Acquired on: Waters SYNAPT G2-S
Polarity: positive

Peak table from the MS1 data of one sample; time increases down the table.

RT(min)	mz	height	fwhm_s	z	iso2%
11.69	317.119	7.3e2	24	-	-
11.69	631.106	3.8e2	34	-	-
11.69	216.127	2.8e2	31	-	-
11.69	144.992	2.5e2	60	-	-
11.69	373.218	2.1e2	71	-	-
11.69	315.135	2.0e2	51	-	-
11.69	175.123	1.8e2	32	-	-
11.69	239.089	1.7e2	35	-	-
11.69	163.123	1.2e2	55	-	-
11.76	237.221	1.1e3	280	-	-
11.76	613.180	7.5e2	15	-	-
11.76	236.170	4.9e2	54	-	-
11.76	633.106	4.9e2	15	-	-
11.76	759.220	3.8e2	28	1	-
11.76	273.183	3.1e2	39	-	-
11.76	218.107	2.8e2	50	-	-
11.76	251.240	2.3e2	35	-	-
11.76	285.130	2.3e2	35	-	-
11.76	187.092	1.6e2	19	-	-
11.76	228.232	1.5e2	63	-	-
11.76	252.877	1.1e2	27	-	-
11.82	360.245	2.5e2	31	-	-
11.82	779.152	2.5e2	28	-	-
11.82	107.060	2.2e2	121	-	-
11.82	369.296	1.9e2	58	-	-
11.82	314.080	1.8e2	44	-	-
11.82	229.105	1.7e2	74	-	-
11.82	162.127	1.2e2	28	-	-
11.82	289.152	9.9e1	23	-	-
11.88	282.278	6.9e2	178	-	-
11.88	758.218	4.1e2	36	-	-
11.88	150.102	3.9e2	27	-	-
11.88	381.109	2.5e2	129	-	-
11.88	255.118	2.4e2	40	-	-
11.88	750.784	1.8e2	35	-	-
11.88	289.124	1.7e2	70	-	-
11.88	203.106	1.2e2	66	-	-
11.88	216.130	1.1e2	39	-	-
11.96	229.088	4.2e2	28	-	-
11.96	261.109	3.3e2	97	-	-
11.96	338.341	1.5e2	61	-	-
12.01	245.114	6.5e2	104	-	-
12.01	225.043	3.3e2	39	-	-
12.01	425.137	2.3e2	31	-	-
12.01	149.092	2.3e2	35	-	-
12.01	445.165	1.2e2	16	-	-
12.09	357.146	9.3e2	31	-	-
12.09	315.177	5.4e2	95	-	-
12.09	373.121	4.9e2	32	-	-
12.09	258.278	2.5e2	84	-	-
12.09	452.832	2.4e2	77	-	-
12.09	236.166	2.4e2	16	-	-
12.09	285.203	2.3e2	50	-	-
12.09	331.204	2.1e2	50	-	-
12.09	233.074	2.0e2	36	-	-
12.09	410.851	2.0e2	51	-	-
12.09	335.124	2.0e2	71	-	-
12.09	350.257	1.8e2	31	-	-
12.09	190.134	1.6e2	47	-	-
12.09	733.538	1.5e2	66	-	-
12.09	136.021	1.2e2	28	-	-
12.15	273.091	4.5e2	15	-	-
12.15	389.092	2.0e2	39	-	-
12.15	420.887	1.5e2	32	-	-
12.15	231.100	1.1e2	20	-	-
12.23	132.062	5.2e2	69	-	-
12.23	111.092	3.8e2	75	-	-
12.23	233.078	3.8e2	24	-	-
12.23	152.119	2.2e2	114	-	-
12.23	414.269	1.9e2	32	-	-
12.23	237.114	1.7e2	43	-	-
12.23	178.134	1.7e2	20	-	-
12.23	168.112	1.4e2	28	-	-
12.28	235.169	1.2e3	183	-	-
12.28	123.092	5.2e2	205	-	-
12.28	232.898	3.4e2	51	-	-
12.28	268.263	2.4e2	127	-	-
12.28	210.154	2.2e2	50	-	-
12.28	125.071	2.2e2	49	-	-
12.28	304.299	1.9e2	69	-	-
12.28	174.081	1.6e2	51	-	-
12.28	114.092	1.4e2	47	-	-
12.34	550.626	3.6e2	43	-	-
12.34	187.095	3.1e2	48	-	-
12.34	355.150	2.9e2	16	-	-
12.34	166.580	2.3e2	35	-	-
12.34	153.102	1.6e2	42	-	-
12.34	385.291	1.5e2	24	-	-
12.34	359.207	1.5e2	47	-	-
12.42	122.096	5.9e2	73	-	-
12.42	201.073	3.9e2	76	-	-
12.42	235.130	3.9e2	79	-	-
12.42	236.174	3.5e2	23	-	-
12.42	227.155	2.8e2	76	-	-
12.42	337.106	2.7e2	66	-	-
12.42	259.064	1.9e2	55	-	-
12.42	308.207	1.5e2	36	-	-
12.42	293.283	1.4e2	48	-	-
12.42	215.091	1.0e2	32	-	-
12.47	125.108	5.9e2	94	-	-
